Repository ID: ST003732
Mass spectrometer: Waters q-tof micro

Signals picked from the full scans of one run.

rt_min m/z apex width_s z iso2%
4.32 762.579 1.5e4 8 - -
4.32 794.572 1.4e4 1 - -
4.32 759.084 1.3e4 3 - -
4.32 710.512 1.2e4 3 1 11
4.34 784.587 1.8e6 5 1 12
4.34 784.871 1.7e4 3 - -
4.35 740.524 3.2e5 3 1 14
4.35 599.504 2.0e4 3 1 10
4.35 787.597 4.0e4 5 1 -
4.35 792.583 5.0e5 3 1 14
4.36 818.608 1.0e5 4 1 16
4.36 690.508 1.1e5 3 1 10
4.36 770.569 2.3e4 5 1 -
4.36 538.520 1.3e4 2 1 8
4.36 549.489 1.3e4 3 1 -
4.37 766.540 6.4e5 4 1 13
4.37 682.563 7.6e4 2 1 11
4.37 625.520 2.9e4 3 1 -
4.37 520.510 1.7e4 2 1 -
4.37 720.555 1.3e5 3 1 17
4.37 700.573 7.1e4 3 1 12
4.37 788.527 2.0e4 3 1 24
4.38 860.618 3.9e4 4 1 19
4.38 808.587 2.5e5 4 1 -
4.38 796.587 5.7e4 4 1 14
4.39 716.530 2.7e5 3 1 11
4.39 575.505 1.9e4 3 1 -
4.40 889.583 2.1e4 3 1 15
4.40 629.552 4.8e4 3 1 12
4.41 727.575 2.9e4 3 1 -
4.41 705.593 1.6e6 3 1 10
4.41 705.861 1.4e4 2 - -
4.41 607.511 1.3e4 3 1 11
4.41 748.530 8.0e5 3 1 12
4.41 774.546 1.4e5 4 1 14
4.41 742.570 2.0e4 4 - -
4.42 770.513 2.0e4 3 1 13
4.44 886.635 1.3e4 5 1 18
4.44 792.589 3.1e5 3 1 15
4.44 766.573 4.6e5 2 1 16
4.44 690.534 8.7e4 2 1 -
4.45 806.570 3.2e4 4 1 -
4.45 778.541 2.8e4 3 1 -
4.45 788.558 2.3e4 1 1 15
4.47 810.602 7.7e5 3 1 14
4.47 720.555 1.0e6 2 1 10
4.47 691.506 1.2e4 1 1 -
4.48 860.618 2.9e4 3 1 16
4.48 848.616 1.3e4 4 1 -
4.48 822.603 5.5e4 3 1 16
4.48 742.540 1.8e5 4 1 13
4.49 717.524 3.1e4 1 - -
4.49 717.581 9.7e4 2 - -
4.49 796.588 7.2e4 2 1 15
4.51 746.571 2.0e6 3 1 11
4.51 746.848 2.7e4 2 - -
4.52 766.541 1.6e5 2 1 -
4.52 772.587 8.4e5 4 1 12
4.53 692.560 5.8e5 3 1 10
4.53 714.543 1.6e4 3 1 -
4.54 820.623 7.8e4 3 1 -
4.54 794.607 7.4e5 3 1 14
4.54 816.590 2.2e4 3 1 -
4.55 768.592 1.3e6 2 1 12
4.55 790.574 3.6e4 2 1 -
4.55 655.568 2.9e4 3 1 13
4.55 915.599 1.4e4 2 1 19
4.56 793.566 2.3e4 4 - -
4.57 718.577 1.2e6 3 1 -
4.57 860.619 6.6e4 3 1 -
4.57 716.554 5.6e4 3 1 -
4.57 740.558 2.9e4 2 1 -
4.58 832.585 2.5e4 3 1 -
4.58 810.603 1.0e6 5 1 14
4.58 702.590 1.5e4 2 1 17
4.58 856.586 1.5e4 2 1 -
4.59 834.604 6.8e5 2 1 -
4.59 629.553 6.3e4 3 1 12
4.59 889.582 2.1e4 2 1 16
4.59 762.543 1.4e4 3 1 29
4.60 776.561 8.7e4 4 1 15
4.60 750.545 8.2e5 3 1 12
4.60 609.526 1.5e4 3 1 12
4.61 836.617 5.4e5 4 1 14
4.61 364.263 3.1e4 3 1 3
4.62 724.529 1.1e6 3 1 11
4.62 583.510 2.5e4 3 1 9
4.62 361.275 1.3e4 3 1 -
4.62 484.284 1.8e4 3 1 -
4.63 746.503 1.6e4 3 1 18
4.63 780.561 3.9e4 3 1 23
4.64 754.539 7.8e4 2 1 -
4.64 798.602 1.0e5 7 1 14
4.64 784.586 3.1e5 5 1 -
4.65 674.512 4.8e4 3 1 10
4.65 806.586 2.7e4 3 1 -
4.65 818.600 1.4e4 2 1 -
4.65 704.527 4.7e4 3 1 13
4.65 782.594 1.8e4 1 - -
4.66 792.586 5.1e4 2 1 -
4.66 700.528 2.1e4 4 1 15
4.67 744.591 4.2e5 4 1 -
4.67 730.541 5.6e4 4 1 -
4.67 740.557 3.4e4 3 1 -
4.68 770.603 5.5e4 5 1 -
4.68 756.548 2.3e4 5 1 -
4.68 766.571 2.2e4 3 1 -
4.70 663.454 2.6e4 8 1 -
4.70 762.533 1.3e4 3 1 -
4.70 757.569 1.3e4 1 - -
4.70 752.559 1.0e5 2 1 17
4.70 820.619 4.5e4 2 1 29
4.71 726.543 7.7e4 2 1 12
4.71 818.574 2.6e4 3 1 -
4.71 706.574 2.2e4 3 1 11
4.71 824.616 2.1e4 4 1 19
4.71 605.551 5.3e4 3 1 9
4.72 814.540 2.9e4 3 1 19
4.72 865.582 1.6e4 3 1 -
4.72 780.580 1.3e4 2 - -
4.72 792.555 9.1e5 2 1 20
4.72 651.536 2.6e4 2 1 19
4.73 862.634 3.2e4 6 1 19
4.73 704.554 1.3e4 2 1 -
4.76 756.554 2.6e4 4 1 -
4.76 734.572 3.4e6 3 1 11
4.76 734.847 8.5e4 2 - -
4.76 735.006 4.1e4 2 1 -
4.76 735.078 1.4e4 2 - -
4.77 184.074 2.9e4 7 1 -
4.77 810.603 2.8e5 3 1 -
4.79 760.588 5.2e6 7 1 17
4.79 760.867 2.2e5 5 - -
4.79 761.029 1.1e5 5 1 1
4.79 761.108 6.4e4 4 1 -
4.79 762.407 3.9e4 3 - -
4.79 762.238 2.5e4 2 - -
4.79 761.399 1.6e4 2 2 -
4.80 731.607 4.0e4 3 - -
4.81 663.454 1.6e5 3 1 11
4.81 770.606 4.3e4 5 1 -
4.81 605.551 1.2e4 4 - -
4.82 538.520 1.3e4 3 1 -
4.82 786.602 3.3e6 7 1 14
4.82 520.510 7.8e4 3 1 7
4.82 786.888 7.3e4 3 - -
4.82 787.052 3.3e4 3 - -
4.82 818.609 1.8e4 3 1 -
4.83 750.544 7.0e4 3 1 -
4.83 706.575 8.4e4 3 1 10
4.83 808.585 5.6e4 5 1 -
4.85 782.571 5.8e4 12 1 -
4.86 794.600 1.5e5 2 1 27
4.86 732.592 1.1e5 3 1 -
4.86 758.606 2.4e4 3 1 -
4.86 812.617 5.5e5 6 1 13
4.86 834.600 1.7e4 3 1 -
4.87 726.544 3.8e4 3 1 17
4.88 747.568 1.8e4 7 - -
4.88 764.562 2.0e4 2 1 -
4.89 738.544 2.0e4 3 1 -
4.89 824.623 1.7e4 7 1 16
4.90 794.571 3.9e5 3 1 15
4.90 653.550 1.3e4 3 1 16
4.90 692.523 3.1e4 3 1 12
4.90 772.583 1.8e4 4 - -
4.91 768.555 1.9e6 3 1 12
4.91 820.619 7.9e4 3 1 -
4.91 768.836 2.3e4 2 - -
4.92 627.535 7.6e4 3 1 12
4.92 790.544 4.4e4 6 1 -
4.92 862.633 1.6e4 5 1 -
4.94 718.540 7.3e5 3 1 10
4.94 748.586 2.6e5 3 1 12
4.94 822.637 5.8e4 5 1 -
4.94 577.520 5.7e4 3 1 10
4.95 796.622 3.8e5 3 1 15
4.95 740.523 2.2e4 3 1 13
4.95 744.555 8.0e5 4 1 11
4.95 603.536 4.4e4 4 1 -
4.96 766.539 2.9e4 4 1 -
4.97 798.544 1.4e4 2 1 -
4.98 776.564 2.3e5 2 1 -
4.98 836.618 1.1e5 2 1 -
4.98 792.570 1.2e4 3 - -
4.99 770.593 1.8e5 3 1 14
4.99 821.624 3.3e4 2 - -
5.00 778.574 1.4e5 3 1 13
5.00 794.604 1.2e5 3 1 -
5.01 812.618 8.5e5 3 1 14
5.01 752.560 7.9e5 3 1 12
5.01 540.536 1.1e5 3 1 8
5.01 733.622 3.4e4 3 1 12
5.01 834.600 2.4e4 5 1 -
5.01 774.530 1.6e4 3 1 -
5.01 611.541 1.3e4 3 1 10
5.03 718.571 5.0e5 3 1 -
5.03 740.554 1.9e4 3 1 -
5.04 748.589 4.1e5 3 1 11
5.04 838.633 2.0e5 4 1 16
5.04 766.552 1.9e4 2 - -
5.05 800.617 3.4e5 4 1 14
5.05 824.621 1.8e4 3 1 -
5.05 726.545 4.9e4 2 1 14
5.05 820.592 2.1e4 2 1 -
5.06 774.602 8.6e5 5 1 12
5.07 756.556 1.6e4 3 1 -
5.08 784.568 1.7e4 2 - -
5.08 822.637 1.1e5 3 1 17
5.08 768.587 8.4e4 6 1 -
5.10 746.607 2.4e6 5 1 12
5.10 746.884 4.0e4 4 - -
5.10 747.045 1.5e4 3 1 -
5.10 796.619 2.0e5 3 1 -
5.10 754.575 5.8e4 3 1 -
5.11 534.525 2.4e5 3 1 8
5.11 552.536 4.9e4 3 1 10
5.11 784.620 1.9e4 3 1 -
5.11 720.591 2.7e6 3 1 10
5.11 720.864 4.9e4 2 1 -
5.11 721.022 2.1e4 2 1 -
5.11 184.074 1.6e4 4 - -
5.11 794.572 1.2e5 3 1 -
5.11 742.573 7.2e4 3 1 -
5.13 772.620 1.8e5 10 1 -
5.13 864.648 3.9e4 5 1 18
5.15 770.571 2.2e5 3 1 -
5.15 838.632 4.9e5 3 1 15
5.15 792.554 1.5e4 3 1 -
5.15 778.575 1.9e5 2 1 15
5.15 860.614 2.4e4 3 1 -
5.16 890.663 1.4e4 4 1 20
5.17 752.559 3.5e5 3 1 -
5.17 782.571 2.5e4 3 1 -
5.17 774.536 1.7e4 3 1 27
5.18 758.572 4.1e4 5 1 -
5.18 740.558 2.4e4 3 1 -
5.18 766.573 1.7e4 3 1 -
5.18 706.538 1.3e4 3 1 -
5.20 728.558 5.0e4 5 1 -
5.20 826.633 2.3e4 9 1 -
5.20 834.600 1.8e4 3 1 -
5.20 702.542 3.3e5 3 1 11
5.20 812.615 2.0e5 3 1 -
5.20 676.527 2.8e4 3 1 -
5.20 820.616 1.2e4 5 1 -
5.20 732.555 1.3e5 3 1 16
5.20 724.525 3.1e4 3 1 -
5.22 584.524 2.2e4 2 1 8
5.22 313.274 2.2e4 3 1 -
5.22 339.290 1.4e4 4 1 -
5.22 589.480 3.2e4 2 1 10
5.22 311.258 2.4e4 3 1 -
5.22 549.488 2.0e4 2 1 10
5.22 605.454 1.4e4 2 1 15
5.22 760.604 2.6e4 2 - -
5.22 610.541 1.8e4 3 1 -
5.23 615.495 2.3e4 2 1 10
5.23 794.599 1.9e4 4 1 -
5.23 631.470 1.2e4 2 1 -
5.24 780.590 2.9e4 2 1 33
5.25 836.615 2.8e4 4 1 -
5.25 822.619 2.7e4 3 1 12
5.25 826.574 2.0e4 2 1 23
5.25 705.561 1.4e4 6 1 8
5.26 754.574 5.3e4 2 1 18
5.26 811.604 4.9e4 4 - -
5.26 798.632 4.6e4 2 1 -
5.26 864.649 3.4e4 4 1 -
5.26 734.605 3.9e4 4 1 12
5.27 766.577 1.6e4 3 1 -
5.27 818.571 2.1e4 3 1 -
5.28 796.588 3.6e5 3 1 16
5.28 785.653 4.2e4 3 - -
5.29 814.634 6.1e5 4 1 13
5.30 762.603 2.5e6 3 1 12
5.30 784.585 6.2e4 3 1 12
5.30 762.884 4.7e4 2 - -
5.30 763.045 1.9e4 2 1 -
5.30 826.633 1.3e4 4 1 14
5.31 184.074 1.3e4 5 1 -
5.32 788.904 9.8e4 3 - -
5.32 789.068 4.7e4 3 - -
5.32 789.143 1.8e4 2 1 -
5.32 789.289 1.4e4 2 1 -
5.33 788.618 3.6e6 6 1 15
5.33 770.571 1.3e5 3 1 14
5.33 811.667 9.3e4 4 1 -
5.34 812.602 1.3e4 6 1 -
5.34 810.600 1.2e5 8 - -
5.35 759.638 5.2e4 3 - -
5.35 760.625 7.0e4 5 - -
5.35 778.575 2.1e4 2 1 -
5.35 826.574 1.8e4 5 1 -
5.37 798.637 1.4e5 3 1 17
5.37 785.653 5.0e4 3 1 19
5.37 824.652 4.9e4 3 1 16
5.37 761.626 3.0e4 5 - -
5.37 734.606 9.5e4 3 1 13
5.37 836.615 3.5e4 4 1 -
5.37 820.622 1.3e4 3 1 -
5.38 840.649 8.4e4 7 1 16
5.38 822.620 4.9e4 4 - -
5.39 823.613 2.2e4 2 - -
5.41 780.591 3.2e4 3 1 -
5.42 796.593 2.6e4 3 1 -
5.42 754.575 1.1e5 2 1 16
5.42 772.587 6.9e4 3 1 24
5.42 848.651 3.3e4 2 1 -
5.44 742.538 7.3e4 4 1 12
5.44 720.555 1.8e6 3 1 10
5.44 579.536 1.4e5 3 1 9
5.44 720.826 1.8e4 2 - -
5.46 746.571 1.1e6 3 1 11
5.46 605.551 6.6e4 3 1 10
5.46 824.650 6.2e4 5 1 17
5.46 776.617 4.1e4 5 1 -
5.46 866.665 3.6e4 9 1 18
5.48 768.553 5.2e4 3 1 -
5.48 475.415 2.6e4 2 1 7
5.48 548.505 1.3e4 2 1 -
5.48 419.353 1.2e4 2 1 6
5.48 804.593 2.0e4 2 1 -
5.49 787.667 2.5e4 3 - -
5.50 785.654 2.8e4 3 1 -
5.50 798.630 4.8e4 3 - -
5.51 756.591 1.8e4 3 1 12
5.52 822.638 2.6e4 2 1 -
5.52 812.656 1.2e4 2 - -
5.52 780.590 1.5e5 2 1 18
5.52 828.648 5.0e4 4 1 20
5.52 813.683 2.8e4 3 1 13
5.53 802.633 1.3e5 5 1 19
5.54 761.653 1.4e4 2 1 9
5.54 799.668 1.3e5 3 1 -
5.54 840.649 1.1e5 3 1 16
5.54 746.588 7.5e4 2 1 -
5.54 821.651 2.8e4 3 - -
5.55 772.612 6.9e4 4 1 -
5.55 798.614 2.0e4 4 - -
5.55 862.631 1.9e4 3 1 19
5.56 776.621 6.0e4 3 1 -
5.58 850.668 3.2e4 3 1 19
5.58 773.644 2.2e4 3 - -
5.60 824.649 6.4e4 3 1 22
5.60 796.621 3.8e4 6 1 -
5.60 774.638 2.9e5 5 1 14
5.61 782.605 2.4e4 3 1 -
5.62 786.583 3.1e4 3 1 -
5.62 748.623 1.2e6 3 1 11
5.62 770.605 1.2e5 3 1 -
5.62 838.594 1.5e4 3 1 -
5.65 806.609 1.4e4 3 1 26
5.67 780.591 3.7e4 2 1 26
5.67 798.602 5.6e4 3 1 -
5.68 683.502 1.5e4 2 1 21
5.69 801.656 3.2e4 3 - -
5.69 667.527 2.4e4 3 1 14
5.69 662.572 1.6e4 3 1 14
5.69 760.587 2.1e4 6 1 18
5.70 704.559 2.1e4 3 1 -
5.71 730.575 5.0e4 4 1 -
5.72 659.501 2.1e4 5 1 19
5.72 643.528 4.7e4 4 1 -
5.72 591.496 5.1e4 3 1 8
5.72 586.542 2.7e4 3 1 9
5.72 640.585 1.6e4 4 1 10
5.73 617.512 1.4e5 4 1 10
5.73 313.275 1.1e5 3 1 3
5.73 339.290 8.2e4 3 1 -
5.73 551.504 3.6e4 3 1 11
5.73 892.680 2.6e4 3 1 19
5.73 595.530 2.1e4 3 1 7
5.73 603.536 1.8e4 4 1 16
5.73 607.470 1.5e4 3 1 16
5.73 612.557 1.0e5 3 1 13
5.73 577.519 6.7e4 3 1 10
5.73 633.486 4.7e4 4 1 -
5.73 638.572 4.7e4 4 1 -
5.75 816.651 3.3e5 5 1 14
5.75 838.634 5.1e4 2 1 16
5.75 826.670 3.4e4 2 1 -
5.76 842.665 1.7e5 3 1 15
5.76 864.647 2.6e4 2 1 -
5.76 732.590 1.8e4 4 1 23
5.77 851.644 2.7e4 4 1 -
5.77 706.575 1.5e4 3 1 14
5.78 813.975 2.9e4 2 1 -
5.78 813.686 2.0e6 3 1 14
5.78 835.668 1.7e5 4 1 16
5.79 903.656 1.5e4 4 - -
5.79 790.634 2.2e5 3 1 14
5.80 839.697 1.6e4 4 1 15
5.80 812.617 2.2e4 3 - -
5.84 787.670 4.9e5 3 1 15
5.84 809.653 9.1e4 3 1 16
5.84 825.627 1.5e4 3 - -
5.84 868.681 3.5e4 7 1 -
5.84 826.664 2.6e4 3 1 18
5.84 877.644 1.2e4 3 1 -
